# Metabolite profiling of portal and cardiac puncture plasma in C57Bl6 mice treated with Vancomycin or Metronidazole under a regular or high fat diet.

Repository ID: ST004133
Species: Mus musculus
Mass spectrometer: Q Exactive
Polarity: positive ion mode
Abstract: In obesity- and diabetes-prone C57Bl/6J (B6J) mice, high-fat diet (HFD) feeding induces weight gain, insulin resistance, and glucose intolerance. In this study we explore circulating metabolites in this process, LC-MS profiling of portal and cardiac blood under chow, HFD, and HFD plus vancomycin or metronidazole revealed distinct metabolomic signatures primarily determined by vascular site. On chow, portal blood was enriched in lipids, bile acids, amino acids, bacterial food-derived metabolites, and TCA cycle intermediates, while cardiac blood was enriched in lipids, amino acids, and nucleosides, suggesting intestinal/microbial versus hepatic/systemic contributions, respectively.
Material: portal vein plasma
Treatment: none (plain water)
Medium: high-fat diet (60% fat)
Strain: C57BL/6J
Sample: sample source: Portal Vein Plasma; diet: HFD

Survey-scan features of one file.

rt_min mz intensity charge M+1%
0.34 140.999 2.0e6 1 5
0.34 72.080 2.4e5 - -
0.35 100.111 2.4e6 1 6
0.35 186.195 6.6e5 1 9
0.35 188.211 5.3e5 1 11
0.35 160.180 3.1e5 - -
0.35 203.051 2.7e5 - -
0.35 244.273 2.6e5 - -
0.35 346.007 2.5e5 1 15
0.35 126.021 2.5e5 - -
0.35 153.138 2.5e5 - -
0.35 80.947 2.4e5 - -
0.35 141.958 2.1e5 - -
0.35 758.561 2.1e5 1 43
0.35 118.085 1.8e5 - -
0.35 199.216 2.3e6 1 14
0.35 75.099 1.7e6 - -
0.35 240.242 1.5e6 1 13
0.35 111.091 1.5e6 - -
0.35 242.257 1.4e6 1 17
0.35 117.138 1.0e6 - -
0.35 171.148 9.5e5 1 13
0.35 141.138 7.3e5 1 7
0.35 284.205 6.2e5 - -
0.35 88.075 5.5e5 - -
0.35 118.122 5.2e5 - -
0.35 212.211 5.2e5 1 12
0.35 212.073 4.3e5 - -
0.35 184.180 4.2e5 1 13
0.35 116.106 4.1e5 - -
0.35 216.242 4.0e5 1 10
0.35 130.158 3.6e5 1 7
0.35 87.091 3.5e5 - -
0.35 159.148 3.3e5 - -
0.35 156.149 2.6e5 - -
0.35 187.216 2.6e5 - -
0.35 113.107 2.5e5 - -
0.35 182.984 2.5e5 - -
0.35 328.230 2.3e5 - -
0.35 114.066 2.2e5 - -
0.35 104.106 2.1e5 - -
0.35 136.061 1.9e5 - -
0.35 90.976 1.9e5 - -
0.35 786.593 1.7e5 - -
0.36 240.179 1.3e6 1 11
0.36 118.064 4.9e5 1 15
0.36 114.091 3.6e5 - -
0.36 101.119 2.4e5 - -
0.36 74.098 2.1e5 - -
0.37 196.153 7.2e5 1 11
0.38 163.132 1.3e6 1 10
0.38 135.101 5.2e5 1 8
0.38 136.021 1.8e5 - -
0.39 100.075 2.8e5 1 8
0.39 296.043 4.6e5 - -
0.40 128.143 9.3e5 - -
0.41 100.111 4.0e5 - -
0.41 86.096 5.6e5 - -
0.44 100.075 2.9e5 - -
0.45 144.981 6.9e5 1 6
0.47 86.096 3.2e5 - -
0.48 171.148 7.6e5 - -
0.50 245.074 2.1e5 - -
0.52 100.075 2.9e5 - -
0.53 163.132 1.1e6 - -
0.53 171.148 6.5e5 - -
0.53 114.091 2.6e5 1 9
0.53 111.020 3.5e5 - -
0.53 86.096 4.6e5 1 7
0.54 74.096 2.0e6 - -
0.55 79.021 1.3e6 - -
0.56 114.091 2.4e5 - -
0.57 114.091 2.4e5 - -
0.58 102.127 3.8e5 - -
0.60 102.127 3.3e5 - -
0.63 171.148 7.9e5 - -
0.63 100.075 2.7e5 - -
0.64 144.981 8.0e5 - -
0.64 146.979 4.9e5 - -
0.65 130.060 4.2e5 - -
0.67 171.148 7.6e5 - -
0.67 114.091 2.5e5 - -
0.67 79.021 1.3e6 - -
0.70 100.075 2.4e5 - -
0.70 130.060 4.5e5 - -
0.70 86.096 3.2e5 - -
0.71 74.096 1.1e6 - -
0.73 171.148 6.6e5 - -
0.73 79.021 1.3e6 - -
0.74 163.132 1.0e6 - -
0.74 114.091 2.5e5 - -
0.77 86.096 4.2e5 - -
0.81 131.533 3.8e5 - -
0.81 114.091 2.5e5 - -
0.81 132.530 1.9e5 - -
0.82 111.020 4.5e5 - -
0.82 112.017 1.7e5 - -
0.84 226.011 2.1e5 - -
0.88 79.021 1.1e6 - -
0.89 79.021 1.2e6 - -
0.89 173.077 4.2e5 1 7
0.89 86.096 3.9e5 1 8
0.89 140.106 2.0e5 - -
0.90 163.132 9.8e5 - -
0.90 184.985 5.9e5 - -
0.93 223.987 5.2e5 - -
0.94 83.060 2.3e5 1 6
0.94 86.096 3.0e5 - -
0.96 186.980 2.5e5 - -
0.96 130.060 5.3e5 - -
0.96 114.091 2.4e5 - -
0.97 100.075 2.4e5 - -
0.98 194.065 4.8e5 1 6
0.98 114.091 2.6e5 - -
0.99 171.148 6.9e5 - -
0.99 177.038 5.9e5 1 7
1.03 223.073 3.9e5 1 8
1.03 154.049 2.4e5 1 11
1.03 318.876 1.8e5 - -
1.04 134.059 1.5e6 1 8
1.05 211.111 2.1e5 1 19
1.06 250.036 9.1e5 - -
1.06 168.122 4.0e5 - -
1.07 86.096 3.1e5 - -
1.09 440.265 4.5e5 - -
1.10 370.352 3.6e5 - -
1.11 369.349 1.2e6 - -
1.13 151.096 1.8e6 1 7
1.13 250.986 1.4e6 - -
1.14 111.020 2.7e5 - -
1.17 458.312 2.5e5 1 24
1.17 378.355 2.1e5 1 24
1.18 364.339 3.2e5 1 20
1.18 444.296 3.1e5 - -
1.18 392.371 2.1e5 1 27
1.19 350.324 3.4e5 1 20
1.19 322.293 2.9e5 1 18
1.19 473.955 2.7e5 - -
1.20 241.002 7.4e5 - -
1.20 296.043 4.4e5 1 4
1.20 402.249 2.7e5 1 26
1.20 519.013 2.4e5 1 7
1.21 239.147 9.7e5 - -
1.21 256.174 4.0e5 - -
1.22 79.021 8.0e5 - -
1.25 163.132 9.4e5 - -
1.26 196.125 2.3e5 - -
1.26 488.322 1.9e5 1 31
1.27 195.122 2.7e6 - -
1.27 300.199 3.9e5 - -
1.27 212.148 2.0e5 - -
1.29 144.981 4.6e5 - -
1.29 146.980 2.9e5 - -
1.29 111.020 2.4e5 - -
1.30 394.350 2.2e5 1 23
1.31 173.077 2.5e5 1 7
1.31 114.091 2.4e5 - -
1.31 116.984 2.3e5 - -
1.32 111.020 2.1e5 - -
1.33 130.060 5.6e5 - -
1.33 79.021 8.0e5 - -
1.33 85.039 2.6e5 - -
1.35 217.103 3.2e5 1 11
1.36 86.096 3.0e5 - -
1.36 83.060 2.0e5 - -
1.38 140.106 2.4e5 1 10
1.38 283.173 2.0e5 - -
1.39 111.020 2.5e5 - -
1.40 409.838 2.5e5 - -
1.40 310.887 8.9e5 - -
1.40 312.885 8.4e5 - -
1.40 116.984 7.6e5 - -
1.40 114.986 7.6e5 - -
1.40 506.790 4.7e5 - -
1.40 508.788 4.4e5 - -
1.40 308.890 2.9e5 - -
1.40 314.883 2.8e5 - -
1.40 504.792 2.4e5 - -
1.40 114.091 2.2e5 - -
1.40 510.786 2.1e5 - -
1.40 407.840 1.8e5 - -
1.41 188.957 2.3e5 - -
1.41 190.956 1.8e5 - -
1.42 171.148 5.0e5 - -
1.43 86.096 3.3e5 1 7
1.47 86.096 2.5e5 - -
1.48 144.981 2.5e5 - -
1.51 175.147 2.5e5 1 16
1.52 367.333 4.9e5 1 28
1.52 74.096 4.1e5 - -
1.52 684.197 3.2e5 1 60
1.52 515.410 3.0e5 - -
1.52 135.116 2.6e5 1 14
1.52 243.209 2.2e5 - -
1.52 688.597 2.0e5 1 53
1.52 149.132 1.8e5 1 13
1.53 776.225 8.8e5 1 77
1.53 666.613 8.1e5 1 51
1.53 532.437 7.7e5 1 40
1.53 161.132 3.6e5 1 14
1.53 76.733 3.0e5 - -
1.53 682.534 2.6e5 1 46
1.53 147.116 2.3e5 - -
1.53 76.732 1.9e5 - -
1.53 610.179 5.8e5 1 53
1.53 660.551 3.0e5 1 44
1.54 703.208 8.2e5 - -
1.54 708.505 2.8e5 1 50
1.54 662.566 2.0e5 - -
1.55 704.206 6.4e5 1 46
1.55 544.454 2.3e5 - -
1.55 536.163 1.4e6 1 46
1.55 702.207 1.3e6 - -
1.55 219.173 7.3e5 1 17
1.55 121.100 1.8e5 - -
1.55 636.551 6.2e5 1 43
1.55 634.536 5.9e5 1 46
1.55 666.363 2.3e5 1 33
1.55 632.520 1.7e5 1 47
1.56 628.190 1.8e6 1 54
1.56 680.474 1.6e6 1 47
1.56 638.332 1.4e6 1 36
1.56 621.305 1.1e6 1 35
1.56 658.536 5.7e5 1 48
1.56 516.424 4.3e5 1 31
1.56 448.347 3.7e5 1 15
1.56 638.567 2.9e5 1 38
1.56 281.155 2.9e5 1 22
1.56 337.271 2.4e5 - -
1.56 339.287 2.4e5 - -
1.56 610.535 2.1e5 1 55
1.56 496.418 2.1e5 1 31
1.56 684.548 1.9e5 - -
1.56 369.373 1.8e5 - -
1.57 447.344 1.1e6 - -
1.57 131.533 5.5e5 - -
1.57 86.096 5.0e5 - -
1.57 111.020 3.8e5 - -
1.57 144.981 2.7e5 - -
1.57 112.017 1.7e5 - -
1.58 554.172 1.5e6 1 49
1.58 419.313 5.2e5 1 30
1.58 371.313 3.0e5 1 28
1.58 531.271 2.4e6 1 34
1.58 637.300 2.2e6 1 37
1.58 371.098 2.1e6 1 30
1.58 391.281 1.7e6 1 24
1.58 223.062 9.7e5 - -
1.58 149.023 6.9e5 - -
1.58 682.357 4.4e5 1 43
1.58 488.392 3.2e5 1 37
1.58 576.328 2.7e5 1 40
1.58 423.344 2.6e5 - -
1.58 446.368 2.3e5 - -
1.58 72.701 2.0e5 - -
1.58 576.462 1.7e5 1 31
1.59 548.298 1.8e6 1 33
1.59 445.117 4.0e5 1 37
1.59 363.250 3.8e5 1 23
1.59 475.376 3.0e5 1 31
1.59 454.371 2.7e5 1 27
1.59 745.512 2.6e5 - -
1.59 393.203 2.4e5 - -
1.59 688.493 2.1e5 1 35
1.59 502.407 1.8e5 1 36
1.59 758.497 4.4e5 1 45
1.59 480.154 2.6e5 - -
1.59 660.463 2.5e5 1 55
1.59 167.054 1.8e5 - -
1.59 445.365 6.5e5 - -
1.59 463.128 6.0e5 1 35
1.59 297.080 5.3e5 - -
1.59 646.447 2.8e5 - -
1.59 190.070 2.2e5 - -
1.59 760.512 1.9e5 - -
1.60 202.016 5.8e5 - -
1.60 248.021 3.3e5 - -
1.60 149.044 1.8e5 - -
1.60 474.376 3.9e5 - -
1.60 377.226 3.4e5 1 27
1.60 403.230 2.3e5 - -
1.61 632.432 3.3e5 1 40
1.61 546.397 2.5e5 1 45
1.61 586.427 2.2e5 1 28
1.61 702.472 2.1e5 - -
1.61 461.396 1.9e5 - -
1.61 446.345 6.7e5 - -
1.61 420.329 6.2e5 1 25
1.61 460.360 5.8e5 1 35
1.61 572.412 3.9e5 1 35
1.61 431.350 3.3e5 1 25
1.61 443.334 2.8e5 - -
1.61 353.118 2.0e5 - -
1.62 544.381 2.6e6 1 30
1.62 172.114 8.7e5 - -
1.62 730.467 6.0e5 1 54
1.62 279.230 4.5e5 1 23
1.62 746.498 3.6e5 1 48
1.62 429.320 3.6e5 - -
1.62 437.284 2.5e5 - -
1.62 407.349 1.7e5 - -
1.62 535.321 7.4e5 1 37
1.62 501.376 5.2e5 - -
1.62 444.329 4.9e5 - -
1.62 732.482 4.7e5 1 38
1.62 281.245 3.5e5 - -
1.62 204.086 3.3e5 - -
1.62 528.350 2.9e5 - -
1.62 723.423 2.2e5 - -
1.63 430.313 2.8e6 1 26
1.63 182.080 9.7e5 - -
1.63 227.199 9.2e5 1 15
1.63 590.386 8.0e5 1 33
1.63 518.368 8.0e5 1 31
1.63 418.314 7.3e5 - -
1.63 397.292 7.3e5 1 23
1.63 518.402 6.9e5 1 29
1.63 299.256 5.3e5 - -
1.63 512.283 5.2e5 1 31
1.63 744.483 5.2e5 1 36
1.63 150.054 4.8e5 - -
1.63 458.344 4.2e5 1 27
1.63 618.416 3.8e5 - -
1.63 289.235 3.1e5 - -
1.63 668.250 2.8e5 1 40
1.63 171.137 2.6e5 - -
1.63 251.045 2.1e5 - -
1.63 674.440 2.1e5 - -
1.63 560.405 1.9e5 - -
1.63 395.276 1.9e5 - -
1.63 489.208 1.8e5 - -
1.63 344.225 1.8e5 - -
1.63 306.262 1.7e5 - -
1.63 313.141 1.7e5 - -
1.63 790.524 1.5e6 1 47
1.63 413.287 1.1e6 1 27
1.63 704.451 1.0e6 - -
1.63 507.290 6.5e5 1 28
1.63 576.371 5.9e5 1 33
1.63 337.141 2.7e5 - -
1.63 205.085 2.0e5 - -
1.63 395.204 1.9e5 - -
1.64 556.271 6.1e5 1 35
1.64 385.329 2.6e5 - -
1.64 467.224 2.1e5 - -
1.64 501.339 2.0e5 - -
1.64 716.452 1.7e6 1 42
1.64 506.236 1.0e6 1 34
1.64 490.371 9.0e5 1 29
1.64 387.271 6.1e5 - -
1.64 401.287 4.3e5 - -
1.64 500.319 2.7e5 - -
1.64 504.386 2.4e5 - -
1.64 690.436 2.5e6 1 42
1.64 404.298 2.0e6 1 23
1.64 163.074 1.9e6 1 11
1.64 416.297 1.8e6 1 26
1.64 531.403 1.3e6 1 28
1.64 343.151 9.1e5 1 27
1.64 279.157 6.4e5 - -
1.64 399.271 5.7e5 1 22
1.64 321.164 5.5e5 - -
1.64 330.261 5.4e5 1 21
1.64 604.402 4.3e5 1 40
1.64 473.344 4.3e5 - -
1.64 319.224 4.1e5 - -
1.64 705.455 3.9e5 - -
1.64 387.308 3.9e5 - -
1.64 360.178 3.8e5 - -
1.64 86.277 2.5e5 - -
1.64 493.274 2.0e5 - -
1.64 695.391 2.0e5 - -
1.64 428.297 1.8e5 - -
1.65 402.282 1.4e6 1 25
1.65 702.436 9.2e5 1 44
1.65 390.282 6.8e5 - -
1.65 373.256 5.3e5 - -
1.65 562.355 4.6e5 1 37
1.65 414.225 4.1e5 1 38
1.65 462.338 3.5e5 1 38
1.65 476.355 3.4e5 - -
1.65 455.334 3.3e5 - -
1.65 548.341 3.1e5 1 36
1.65 116.052 2.8e5 - -
1.65 704.487 2.7e5 1 44
1.65 504.278 2.4e5 - -
1.65 486.305 2.4e5 - -
1.65 714.437 2.2e5 - -
1.65 269.098 2.0e5 - -
1.65 767.448 1.8e5 - -
1.65 372.308 1.7e5 - -
1.65 762.492 2.6e6 1 43
1.65 676.420 1.5e6 1 39
1.65 688.420 1.3e6 1 45
1.65 199.168 1.0e6 - -
1.65 388.266 8.0e5 - -
1.65 446.271 6.5e5 - -
1.65 774.492 4.1e5 1 45
1.65 781.463 4.0e5 1 38
1.65 164.033 3.5e5 - -
